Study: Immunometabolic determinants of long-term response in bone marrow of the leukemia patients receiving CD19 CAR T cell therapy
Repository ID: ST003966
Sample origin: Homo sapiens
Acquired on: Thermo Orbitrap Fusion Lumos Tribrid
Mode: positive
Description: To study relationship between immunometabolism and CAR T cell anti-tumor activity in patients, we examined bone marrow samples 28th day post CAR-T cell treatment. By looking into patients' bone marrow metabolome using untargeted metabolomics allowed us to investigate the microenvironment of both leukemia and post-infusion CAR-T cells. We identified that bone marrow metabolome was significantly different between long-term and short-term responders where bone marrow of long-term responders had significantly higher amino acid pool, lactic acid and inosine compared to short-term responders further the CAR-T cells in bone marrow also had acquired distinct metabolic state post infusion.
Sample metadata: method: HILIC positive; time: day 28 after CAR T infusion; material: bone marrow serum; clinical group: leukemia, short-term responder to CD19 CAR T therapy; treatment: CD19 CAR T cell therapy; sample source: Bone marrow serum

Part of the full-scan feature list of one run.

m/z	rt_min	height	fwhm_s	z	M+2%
555.8890	0.04	1.4e6	1	1	-
535.8835	0.04	1.1e6	1	1	-
338.3418	0.04	1.1e6	2	1	-
149.0233	0.04	7.4e5	1	-	-
276.1957	0.04	6.6e5	3	1	-
163.1328	0.04	5.8e5	2	-	-
255.0838	0.04	5.5e5	1	-	-
283.0787	0.04	5.1e5	2	-	-
114.0662	0.04	4.9e5	44	-	-
328.2668	0.04	3.8e5	1	-	-
88.0757	0.04	3.5e5	57	-	-
391.2842	0.04	3.4e5	2	-	-
596.9159	0.04	3.3e5	1	-	-
554.9048	0.04	3.1e5	3	-	-
578.9054	0.04	2.9e5	4	-	-
137.0458	0.04	2.9e5	1	-	-
371.3155	0.04	2.8e5	3	-	-
553.8937	0.04	2.7e5	1	-	-
98.9841	0.04	2.7e5	2	-	-
329.0051	0.04	2.5e5	2	-	-
152.0706	0.04	2.5e5	17	-	-
250.9879	0.04	2.4e5	2	-	-
136.0215	0.04	2.4e5	1	-	-
221.1173	0.04	2.4e5	2	-	-
256.2636	0.04	2.3e5	3	-	-
295.1905	0.04	2.0e5	4	-	-
274.0921	0.04	1.8e5	3	-	-
115.0947	0.04	1.8e5	7	-	-
227.1278	0.04	1.7e5	2	-	-
285.0944	0.05	2.0e6	9	-	-
226.1803	0.05	1.9e6	49	1	-
294.1338	0.05	1.6e6	60	1	-
194.1175	0.05	1.3e6	54	-	-
244.1908	0.05	1.3e6	11	-	-
253.1046	0.05	8.8e5	54	1	-
271.0142	0.05	8.6e5	5	-	-
311.1854	0.05	6.9e5	3	1	-
112.0757	0.05	5.7e5	56	-	-
222.1126	0.05	5.4e5	18	-	-
148.0968	0.05	5.3e5	49	-	-
